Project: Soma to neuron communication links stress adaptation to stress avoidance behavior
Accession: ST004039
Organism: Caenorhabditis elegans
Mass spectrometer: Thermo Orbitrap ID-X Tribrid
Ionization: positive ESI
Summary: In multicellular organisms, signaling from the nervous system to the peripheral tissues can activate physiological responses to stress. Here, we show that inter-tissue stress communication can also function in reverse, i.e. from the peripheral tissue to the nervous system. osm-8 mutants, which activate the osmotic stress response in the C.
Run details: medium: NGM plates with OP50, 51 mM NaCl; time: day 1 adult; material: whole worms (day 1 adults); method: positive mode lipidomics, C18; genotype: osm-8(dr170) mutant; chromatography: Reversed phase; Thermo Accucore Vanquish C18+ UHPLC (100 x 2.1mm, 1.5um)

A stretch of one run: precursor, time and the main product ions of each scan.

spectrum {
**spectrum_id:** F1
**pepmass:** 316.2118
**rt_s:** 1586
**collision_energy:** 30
mass/charge	Int.
316.2115	100
209.8156	41
}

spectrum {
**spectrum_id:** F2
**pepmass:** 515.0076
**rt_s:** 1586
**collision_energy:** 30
mass/charge	Int.
186.9952	100
268.9990	60
104.9923	48
197.2234	21
}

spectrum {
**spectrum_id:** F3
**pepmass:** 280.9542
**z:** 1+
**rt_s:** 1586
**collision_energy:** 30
mass/charge	Int.
104.9920	100
227.9541	10
50.8743	10
97.6586	10
67.5343	10
}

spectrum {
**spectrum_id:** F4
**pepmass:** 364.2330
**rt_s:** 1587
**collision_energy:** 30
mass/charge	Int.
104.9921	100
59.0608	27
253.0632	24
296.2017	22
60.9442	20
229.8120	19
}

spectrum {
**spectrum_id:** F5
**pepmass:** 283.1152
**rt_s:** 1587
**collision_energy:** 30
mass/charge	Int.
104.9922	100
283.1176	28
59.2273	21
187.3890	21
133.5131	18
}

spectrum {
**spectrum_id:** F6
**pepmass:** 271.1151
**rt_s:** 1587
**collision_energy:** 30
mass/charge	Int.
104.9920	100
107.9668	69
}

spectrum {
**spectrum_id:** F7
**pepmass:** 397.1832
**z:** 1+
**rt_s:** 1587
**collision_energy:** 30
mass/charge	Int.
236.3979	100
393.6171	99
263.3311	92
389.2053	90
274.6248	86
93.6924	85
}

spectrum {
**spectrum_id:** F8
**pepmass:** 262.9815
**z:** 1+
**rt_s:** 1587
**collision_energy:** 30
mass/charge	Int.
132.1381	100
164.9209	40
104.9922	39
142.9381	31
146.1547	20
238.1779	15
188.9876	15
72.0156	15
}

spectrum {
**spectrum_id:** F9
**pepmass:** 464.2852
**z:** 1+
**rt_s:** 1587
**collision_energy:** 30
mass/charge	Int.
88.1122	100
74.0965	100
60.9067	79
93.9057	77
75.0473	77
124.0092	74
123.0498	74
316.7681	74
}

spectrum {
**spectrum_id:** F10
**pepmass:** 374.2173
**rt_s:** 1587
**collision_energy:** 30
mass/charge	Int.
128.9536	100
88.1119	100
279.7398	39
83.0466	37
93.9951	36
59.0603	34
66.0379	34
}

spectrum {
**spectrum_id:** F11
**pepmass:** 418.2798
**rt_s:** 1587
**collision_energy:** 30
mass/charge	Int.
74.0962	100
88.1118	99
59.0604	82
128.9535	58
274.1646	51
}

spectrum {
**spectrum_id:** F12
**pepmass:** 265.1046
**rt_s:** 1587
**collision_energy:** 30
mass/charge	Int.
265.1047	100
57.4609	77
59.4958	75
65.1763	70
253.1230	68
59.4640	65
53.2040	63
57.4998	59
66.4288	59
62.2941	57
}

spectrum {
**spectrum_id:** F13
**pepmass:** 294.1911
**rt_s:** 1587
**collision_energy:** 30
mass/charge	Int.
148.1607	100
54.9794	94
84.3727	82
}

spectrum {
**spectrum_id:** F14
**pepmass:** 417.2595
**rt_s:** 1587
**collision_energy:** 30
mass/charge	Int.
59.0604	100
140.1513	42
272.6399	42
136.5167	40
63.4228	39
172.0444	38
}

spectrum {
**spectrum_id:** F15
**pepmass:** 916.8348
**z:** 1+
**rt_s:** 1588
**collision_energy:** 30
mass/charge	Int.
378.3430	100
136.6319	91
344.7186	83
825.6580	82
156.2493	81
178.4147	80
}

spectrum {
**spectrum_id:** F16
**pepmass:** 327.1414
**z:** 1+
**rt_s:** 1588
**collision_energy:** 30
mass/charge	Int.
67.2292	100
75.2894	80
296.0409	76
51.5486	76
280.5990	75
258.6143	75
}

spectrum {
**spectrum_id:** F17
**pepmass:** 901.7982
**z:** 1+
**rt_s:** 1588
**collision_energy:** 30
mass/charge	Int.
692.5233	100
565.6179	94
309.7484	89
609.5335	87
402.1734	87
309.9435	86
565.7316	85
280.0658	84
431.1254	84
116.9134	84
134.0910	84
565.3674	84
374.8557	83
198.9295	81
142.1567	81
372.9856	81
308.0136	80
354.4379	80
856.0920	78
114.0511	77
233.8104	76
374.7953	75
292.0565	74
638.8598	73
577.0244	73
131.9010	72
672.1693	72
180.8329	72
264.8141	71
98.8652	71
280.2483	69
203.1831	68
207.9229	68
380.8889	67
336.2656	66
280.2086	66
}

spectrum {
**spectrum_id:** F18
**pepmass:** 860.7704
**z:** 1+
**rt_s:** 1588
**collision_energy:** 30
mass/charge	Int.
170.5903	100
117.3172	97
140.1307	84
}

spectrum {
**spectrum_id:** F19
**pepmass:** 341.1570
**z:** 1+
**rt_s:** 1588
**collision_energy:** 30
mass/charge	Int.
227.4779	100
68.5100	92
50.0328	85
}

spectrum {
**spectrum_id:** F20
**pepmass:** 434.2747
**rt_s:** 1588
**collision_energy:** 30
mass/charge	Int.
88.1122	100
59.0601	47
90.9492	47
50.9212	38
}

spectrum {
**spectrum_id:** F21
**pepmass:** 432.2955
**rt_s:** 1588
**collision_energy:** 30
mass/charge	Int.
88.1121	100
104.9922	37
161.8963	27
401.0319	26
410.4436	25
327.7049	20
50.9598	20
}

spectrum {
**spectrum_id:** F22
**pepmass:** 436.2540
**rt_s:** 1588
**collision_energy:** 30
mass/charge	Int.
149.0231	100
74.0965	94
358.0931	72
102.0290	64
181.7876	61
133.0178	59
}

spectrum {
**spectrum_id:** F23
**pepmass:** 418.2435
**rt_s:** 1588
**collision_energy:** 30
mass/charge	Int.
88.1122	100
76.0865	46
74.0962	45
397.8241	35
59.0603	35
151.9578	35
}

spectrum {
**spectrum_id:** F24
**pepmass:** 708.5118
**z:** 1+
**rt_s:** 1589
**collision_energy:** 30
mass/charge	Int.
607.3934	100
495.2693	83
168.1178	78
133.8559	75
}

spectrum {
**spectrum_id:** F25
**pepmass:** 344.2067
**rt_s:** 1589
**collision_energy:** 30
mass/charge	Int.
88.1120	100
164.9213	37
73.1919	30
}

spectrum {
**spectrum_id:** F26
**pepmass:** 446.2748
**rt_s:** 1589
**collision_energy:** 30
mass/charge	Int.
88.1122	100
179.3693	38
187.8369	32
63.2844	31
}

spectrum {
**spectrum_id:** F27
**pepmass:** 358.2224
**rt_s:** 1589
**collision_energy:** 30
mass/charge	Int.
88.1126	100
270.3035	57
51.9881	54
78.0277	52
}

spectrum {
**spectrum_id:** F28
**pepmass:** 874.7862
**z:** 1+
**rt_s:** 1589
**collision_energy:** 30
mass/charge	Int.
319.6544	100
475.3561	85
117.6027	83
578.1903	81
149.5757	81
186.6134	79
}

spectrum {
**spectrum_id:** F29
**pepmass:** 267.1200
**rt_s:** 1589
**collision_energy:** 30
mass/charge	Int.
169.0869	100
123.0791	81
267.1211	74
83.9220	70
70.9088	68
167.0441	65
221.1204	60
}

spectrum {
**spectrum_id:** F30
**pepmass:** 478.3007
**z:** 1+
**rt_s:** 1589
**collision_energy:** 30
mass/charge	Int.
88.1120	100
59.0606	49
167.8320	42
262.7751	41
}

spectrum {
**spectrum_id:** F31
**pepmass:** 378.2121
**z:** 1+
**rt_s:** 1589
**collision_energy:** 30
mass/charge	Int.
128.9535	100
321.8101	85
65.2678	73
}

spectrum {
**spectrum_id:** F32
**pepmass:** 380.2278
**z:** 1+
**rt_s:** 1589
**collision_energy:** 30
mass/charge	Int.
100.9731	100
97.0647	90
78.3442	79
}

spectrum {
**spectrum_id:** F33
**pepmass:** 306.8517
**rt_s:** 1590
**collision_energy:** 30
mass/charge	Int.
164.9199	100
55.0325	18
306.8510	17
}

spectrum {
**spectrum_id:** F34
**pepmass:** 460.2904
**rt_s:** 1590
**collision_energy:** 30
mass/charge	Int.
119.0858	100
88.1120	83
74.0963	68
421.0856	59
323.1017	51
195.1289	49
165.2125	47
79.0152	46
99.0955	45
75.0599	42
}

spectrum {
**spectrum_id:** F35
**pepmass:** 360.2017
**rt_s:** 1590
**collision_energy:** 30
mass/charge	Int.
88.1120	100
59.0606	50
146.9814	40
54.0016	36
262.7694	35
}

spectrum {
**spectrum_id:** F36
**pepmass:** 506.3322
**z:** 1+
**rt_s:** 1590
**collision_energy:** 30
mass/charge	Int.
88.1122	100
67.7190	49
109.9776	48
165.9001	45
70.6217	44
54.1115	43
88.6738	42
77.4734	41
}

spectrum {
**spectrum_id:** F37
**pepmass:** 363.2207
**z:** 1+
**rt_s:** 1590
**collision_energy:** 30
mass/charge	Int.
104.9920	100
59.0604	86
51.4921	61
78.1200	57
354.3240	51
122.2786	51
112.7677	49
61.6928	45
160.4707	44
97.6874	43
119.6757	42
}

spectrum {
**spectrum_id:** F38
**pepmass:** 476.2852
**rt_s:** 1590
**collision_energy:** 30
mass/charge	Int.
306.8511	100
252.1857	87
59.0604	74
102.1271	72
}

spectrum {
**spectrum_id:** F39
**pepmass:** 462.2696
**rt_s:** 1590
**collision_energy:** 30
mass/charge	Int.
88.1120	100
243.0125	45
123.0799	43
139.1251	39
139.1812	38
74.0005	37
}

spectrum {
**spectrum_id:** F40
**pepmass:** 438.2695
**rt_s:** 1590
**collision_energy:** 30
mass/charge	Int.
121.8167	100
55.8601	99
81.0954	95
55.8403	94
57.5969	86
76.2782	84
}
